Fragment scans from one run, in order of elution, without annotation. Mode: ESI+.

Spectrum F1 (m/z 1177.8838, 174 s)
107.0895:15 175.1490:16 177.1611:13 181.1241:15 189.1646:16 195.1398:41 215.1836:16 223.1713:17 261.1858:22 262.1866:14 321.2543:18 339.2686:67 355.2609:66 357.2780:999 358.2838:293 359.2844:44 373.2747:98 374.2752:42 375.2903:221 376.2929:72 377.2951:32 391.2127:16 391.2844:109 392.2914:41 393.2913:20 749.5730:17 750.5744:16 785.3818:15

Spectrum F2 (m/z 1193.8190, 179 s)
392.2883:11 413.2664:999 414.2705:275 415.2711:46 431.2777:76 432.2803:18 454.2965:10 803.5408:133 804.5446:72 805.5484:17

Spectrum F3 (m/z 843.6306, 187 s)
135.1188:43 159.1200:57 161.1317:63 175.1507:54 203.1808:80 215.1803:57 234.1490:44 279.1969:51 293.2101:81 339.2687:47 355.2639:150 357.2788:290 358.2786:85 373.2724:96 374.2692:49 395.2916:103 396.3041:54 397.3101:85 398.3145:44 413.3061:83 415.3194:999 416.3249:280 429.2634:53 430.2728:67 433.3260:53 437.1927:351 438.1990:116 453.2459:44

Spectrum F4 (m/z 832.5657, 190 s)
155.0116:55 161.0965:32 184.0733:49 189.1161:33 216.0637:45 268.2619:93 269.2674:35 299.2577:999 300.2604:226 357.2784:109 358.2804:32 379.2184:97 380.2335:37 401.2974:33 401.3402:106 402.3436:57 422.2647:236 423.2707:88 437.1943:380 438.1966:151 439.2014:43 440.2752:585 440.3252:34 441.2800:116 442.2816:35 457.2314:35 516.3076:43 517.3046:41

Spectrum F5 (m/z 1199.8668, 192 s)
357.2780:15 415.2827:999 416.2859:222 417.2878:29 433.2926:214 434.2954:57 435.2974:10 807.5726:147 808.5752:74 809.5791:21

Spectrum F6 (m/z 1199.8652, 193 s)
357.2791:17 413.2655:17 415.2822:999 416.2853:239 417.2889:32 433.2929:217 434.2950:63 435.2959:10 807.5723:159 808.5750:69 809.5756:19

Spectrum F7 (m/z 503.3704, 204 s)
104.1064:111 111.0750:74 117.0742:83 123.1190:105 129.0939:66 132.0772:70 137.0688:66 175.1160:122 185.1347:112 191.1381:68 235.1751:103 258.2299:68 269.1897:88 278.1122:90 289.1183:68 325.1737:70 328.1623:72 333.2122:76 355.1933:74 373.0861:70 379.2386:76 406.2036:105 428.2354:68 445.2296:120 485.3601:155 500.3666:77 501.3474:166 503.3681:999

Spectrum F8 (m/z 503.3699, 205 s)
81.0729:90 86.0843:84 91.0426:95 93.0679:86 98.9839:86 104.1093:137 105.0740:86 106.0704:150 110.0747:101 119.0869:183 140.0631:84 143.0501:88 149.1316:84 151.1501:163 171.0787:165 184.0752:183 187.1131:159 189.1309:106 203.0889:95 216.1449:86 227.1453:130 239.1495:97 319.2007:119 375.1871:93 483.3451:95 485.3625:163 501.3543:110 503.3686:999

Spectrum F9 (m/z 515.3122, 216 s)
86.0975:47 93.0715:11 104.1071:380 105.1120:26 109.1014:12 146.9830:211 162.9442:12 164.9930:12 176.9916:17 180.9584:11 184.0744:25 216.9802:20 240.1004:16 257.2479:13 313.2731:264 314.2784:37 335.2521:13 415.2239:39 419.2562:10 449.1990:11 459.2478:999 460.2505:124 478.2587:18 478.3276:55 479.3293:12 515.3138:16

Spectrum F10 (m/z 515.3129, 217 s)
86.0977:45 104.1071:350 109.1041:12 146.9820:295 162.9465:13 163.0166:10 164.9939:20 176.9924:33 180.9599:13 184.0744:20 216.9841:17 239.2397:12 240.1031:16 313.1783:13 313.2731:312 314.2778:63 334.9576:10 415.2208:41 419.2540:11 459.1339:16 459.2482:999 460.2502:126 467.2001:12 478.3265:34 479.3335:13 515.3138:14

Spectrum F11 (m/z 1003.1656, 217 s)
86.0991:37 104.1073:435 115.0301:33 184.0737:652 185.0776:47 459.2463:389 460.2495:86 461.2598:51 478.3205:75 496.3369:894 497.2412:33 497.3391:264 498.2658:40 498.3474:142 508.3380:64 508.8121:32 510.3604:58 518.3216:999 519.2431:34 519.3251:332 520.3248:95 544.3286:40 991.6654:179 992.6398:64 992.6812:117 993.6728:37 994.6519:46 1003.1624:42

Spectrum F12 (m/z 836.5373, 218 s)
86.0952:33 104.1071:394 105.1110:25 146.9808:41 164.9952:12 184.0755:14 257.2335:12 293.2097:16 313.2722:26 314.2802:16 323.2352:11 339.3011:14 341.2148:13 415.2155:27 459.2476:712 459.3821:11 460.1944:20 460.2518:150 461.2547:32 496.3345:13 518.1302:12 518.3208:999 518.4498:12 519.1836:13 519.3235:254 520.2646:13 520.3278:96 544.3342:20

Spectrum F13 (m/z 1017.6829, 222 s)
86.0985:81 104.1074:312 105.1089:60 184.0741:999 185.0789:109 273.2025:48 377.7432:57 400.2421:47 459.2430:102 460.2552:90 461.2435:83 478.3299:72 485.2486:80 496.3408:735 497.3423:197 498.3420:67 518.3190:421 519.2511:52 519.3243:179 520.3348:60 521.3226:70 522.3510:796 523.3579:151 524.3565:79 544.3358:133 545.3243:51 699.4028:46 1017.6789:183

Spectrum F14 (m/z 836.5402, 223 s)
104.1069:417 132.0703:49 146.9830:84 264.2781:39 267.1830:42 277.2129:50 333.2320:38 390.2139:49 428.2272:40 444.0798:38 457.2990:39 459.2471:731 460.1939:58 460.2505:240 461.2482:42 472.3378:38 485.2603:80 515.3294:65 517.3018:51 517.3524:42 518.2313:43 518.3185:999 519.3205:291 520.3218:40 525.3438:40 543.7640:47 544.3323:82 731.1932:40

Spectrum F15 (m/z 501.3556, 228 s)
83.0844:45 87.0979:58 104.1072:99 105.0678:47 127.0084:71 141.0895:48 146.9792:45 149.0786:48 160.1149:47 165.1148:47 167.0807:51 177.1266:55 184.0750:224 185.0784:162 186.0783:112 204.1032:48 228.9804:62 255.1446:54 277.1830:64 290.2094:47 311.1243:48 408.0558:52 443.2530:92 444.2583:82 483.3373:50 499.3448:78 499.3812:88 501.3536:999

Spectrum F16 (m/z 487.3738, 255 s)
105.0699:65 126.0923:126 133.0677:67 134.0965:74 139.1096:65 149.0956:124 151.0717:70 171.0943:72 184.0714:118 186.0652:65 189.1049:65 189.1610:67 195.1092:95 204.0349:72 204.1178:67 226.1088:82 235.1018:67 246.1817:76 258.1414:70 271.2004:70 281.1491:70 299.1377:126 307.2273:67 315.1768:78 323.2709:67 421.2638:91 469.3606:74 487.3768:999

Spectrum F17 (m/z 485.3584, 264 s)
81.0729:74 87.0534:52 95.0866:55 105.0516:52 106.0664:67 107.0758:52 112.9317:54 119.0848:82 121.0687:57 126.0218:57 135.0761:66 140.1097:57 151.0792:59 159.0660:54 171.0866:54 171.1100:54 173.1339:69 177.1113:59 187.1444:99 188.0685:84 210.1042:54 221.0442:54 317.2096:55 340.2813:55 341.3290:57 419.2487:55 467.3452:57 485.3580:999

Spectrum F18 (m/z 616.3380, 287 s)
114.1497:87 115.0878:95 125.1002:97 140.0680:155 148.0087:165 185.0914:95 193.1218:105 197.0893:87 265.0604:92 277.8932:82 293.1515:107 297.0916:197 298.0921:90 299.2553:112 310.1008:160 321.2421:544 322.2689:97 342.0802:205 343.0789:90 344.0878:222 345.1006:142 462.2638:110 475.9848:87 482.2747:92 568.3174:90 587.3423:90 598.3240:92 616.3354:999

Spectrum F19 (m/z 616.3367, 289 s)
86.0954:86 89.0580:183 133.0896:188 133.1056:89 140.0632:86 175.1476:94 177.1145:138 195.1048:136 197.1320:83 209.0605:86 210.0723:89 211.1511:83 221.1270:91 229.1252:83 249.1464:97 278.1941:120 281.2327:91 287.0430:86 297.0940:248 299.2036:83 299.2579:125 343.2220:99 346.0692:97 415.2574:97 462.2623:89 487.3212:91 538.2801:99 616.3391:999

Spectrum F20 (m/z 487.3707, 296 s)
90.9802:224 125.0867:284 149.0665:293 151.9959:301 152.1481:362 153.0559:258 154.0602:267 161.1371:267 169.0945:586 180.0651:267 187.1122:189 197.0460:241 197.0816:405 198.0841:198 208.8934:301 211.0995:310 213.8877:258 227.1850:258 247.1356:267 296.2520:267 326.1920:276 413.2980:344 467.8303:301 484.3512:198 484.4021:267 485.2689:198 485.3565:999

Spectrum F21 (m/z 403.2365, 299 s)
148.0817:98 149.0203:105 161.1270:92 173.0813:203 174.0928:315 186.0923:114 187.1003:94 188.1073:500 189.1111:142 198.0928:160 202.1230:164 212.1101:144 213.1155:155 215.1291:160 228.1416:393 229.1444:105 272.1339:92 305.1228:98 318.1235:98 333.1569:90 345.1637:205 347.1744:201 357.1740:94 359.1729:144 373.1911:999 388.2099:221 401.3119:111 403.2369:382

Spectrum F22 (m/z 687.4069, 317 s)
107.0840:58 140.0673:72 163.1149:74 165.0903:175 166.0937:60 184.0611:66 191.1796:64 241.0033:60 241.0338:356 242.0345:77 265.2791:64 272.0716:58 284.1792:62 314.1809:58 344.1789:60 358.6736:66 414.2583:60 466.3459:60 468.3656:60 469.3168:151 469.3642:999 470.3663:275 472.3753:60 518.3523:70 553.3676:60 610.4667:62 622.0490:68 687.4081:219

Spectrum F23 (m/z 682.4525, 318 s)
58.0570:32 103.0447:33 104.1107:33 113.0250:108 122.0762:33 123.1169:33 131.0338:53 141.0174:81 149.1298:30 155.0134:34 159.0302:172 160.0381:36 165.0914:999 195.1205:31 201.0390:37 214.1326:33 219.0286:38 241.0424:30 289.2132:34 303.0567:32 317.2184:30 318.8645:31 319.2273:53 429.3593:62 469.3646:30 502.3153:31 551.3785:31 622.0316:41

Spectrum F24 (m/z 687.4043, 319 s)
117.0945:121 141.0142:97 143.0229:62 162.9115:84 165.0938:104 173.0954:107 219.1445:87 241.0331:273 242.0396:139 249.2250:74 282.2856:77 286.2036:77 300.1930:74 301.2981:89 347.9016:79 362.1780:82 371.2883:74 428.8044:82 444.8693:77 469.3656:999 470.3728:193 471.3548:94 507.3083:79 517.2827:94 551.2754:84 623.0469:87 669.3955:72 687.3977:149

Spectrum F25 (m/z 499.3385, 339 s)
104.1063:38 112.0910:35 125.0011:54 140.0699:41 177.0895:32 179.1284:41 184.0756:249 203.0746:36 217.0446:34 219.0619:34 221.8293:38 224.0861:42 249.1306:35 307.2640:63 308.2666:26 356.2036:49 438.2887:23 481.3250:26 483.3333:25 496.3546:40 499.3378:999

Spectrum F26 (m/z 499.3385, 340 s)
79.0628:72 86.0947:65 100.0765:58 104.1025:55 116.0231:47 140.0695:76 147.1180:56 153.1248:56 159.1110:56 173.1084:48 175.0474:51 177.1005:47 184.0734:104 185.0691:37 187.0742:58 307.2625:33 346.2467:47 348.1911:47 427.2130:31 427.2373:81 468.3127:48 481.3323:76 483.3431:44 497.2903:33 499.3374:999

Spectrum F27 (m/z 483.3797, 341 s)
96.0909:30 165.0903:84 166.0270:28 166.0898:37 181.0873:31 184.0803:40 187.0688:33 202.1250:27 218.0550:30 254.1532:34 301.0629:32 302.0727:28 321.2786:37 322.2812:33 338.1830:32 349.2038:32 399.3217:49 401.2300:30 438.2772:22 453.3481:24 466.3626:28 481.2532:27 481.3322:36 481.3701:47 483.3779:999

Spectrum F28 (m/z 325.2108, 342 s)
95.0862:138 107.0839:147 125.1134:130 175.1317:134 180.0998:169 184.2076:125 186.2238:999 187.2105:285 189.1148:99 215.0484:130 215.2733:143

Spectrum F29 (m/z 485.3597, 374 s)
143.0884:64 145.1059:64 187.1143:105 203.0703:105 204.0733:66 208.1403:68 289.1659:72 415.2195:62 442.3257:50 443.3532:56 467.3454:99 468.3196:79 469.3180:64 469.3654:60 470.3362:40 483.2402:97 483.3439:999 485.3575:810

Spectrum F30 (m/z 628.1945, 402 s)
167.0560:325 223.0641:659 224.0647:158 225.0449:681 226.0463:93 266.9992:173 268.0009:91 268.9844:183 281.0531:160 285.0086:532 286.0130:160 299.0618:815 300.0625:255 301.0586:140 303.0187:248 304.0229:116 305.0193:100 331.1043:232 332.1067:86 343.1011:87 355.0694:999 356.0719:357 357.0657:314 359.0297:362 360.0321:169 371.1021:159 373.0845:123 374.0800:143

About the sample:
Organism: Mus musculus
Instrument: impact
Study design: Fecal metabolomics of ApoE knockout mice kept under normal oxygen or hypoxia, with some animals also given antibiotics. The design tests how hypoxia and antibiotic treatment change the fecal metabolome.
Genotype: ApoE knockout
Material: feces
Data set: ApoE-Knockout Mice Hypoxia Antibiotics
